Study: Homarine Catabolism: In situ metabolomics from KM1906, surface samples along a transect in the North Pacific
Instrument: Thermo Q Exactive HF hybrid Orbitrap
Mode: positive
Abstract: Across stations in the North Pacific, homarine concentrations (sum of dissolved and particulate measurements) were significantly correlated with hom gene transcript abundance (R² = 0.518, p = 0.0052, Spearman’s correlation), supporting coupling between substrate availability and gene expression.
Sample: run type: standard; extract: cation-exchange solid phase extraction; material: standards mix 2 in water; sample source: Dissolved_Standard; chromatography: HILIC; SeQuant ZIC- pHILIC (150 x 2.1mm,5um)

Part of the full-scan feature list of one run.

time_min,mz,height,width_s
6.28,166.966,2.5e4,10
6.29,170.027,5.1e4,58
6.29,213.160,3.5e4,44
6.29,91.051,2.9e4,26
6.29,304.249,2.6e4,11
6.29,240.232,2.5e4,10
6.31,95.019,4.5e4,71
6.31,227.201,4.3e4,48
6.31,60.058,3.6e4,10
6.31,184.081,3.5e4,28
6.32,181.010,5.1e4,20
6.32,107.086,3.2e4,45
6.32,262.238,3.0e4,12
6.32,186.186,2.7e4,32
6.34,147.081,3.2e4,48
6.34,369.429,2.7e4,13
6.34,110.061,2.7e4,14
6.34,123.117,2.7e4,30
6.34,424.363,2.5e4,12
6.34,318.301,2.5e4,13
6.35,424.264,1.1e5,58
6.35,343.296,1.1e5,73
6.35,126.075,8.2e4,37
6.35,105.034,4.2e4,14
6.35,411.990,3.9e4,19
6.35,312.230,2.9e4,11
6.35,318.155,2.9e4,13
6.35,340.394,2.9e4,9
6.37,143.054,4.8e4,15
6.37,61.049,3.9e4,61
6.37,127.075,2.7e4,24
6.37,172.153,2.6e4,15
6.38,172.097,4.8e4,55
6.38,143.154,3.6e4,18
6.40,139.050,1.1e5,34
6.40,432.239,3.0e4,11
6.40,482.406,2.7e4,14
6.41,384.359,5.8e4,30
6.41,338.117,5.1e4,16
6.41,241.113,4.8e4,19
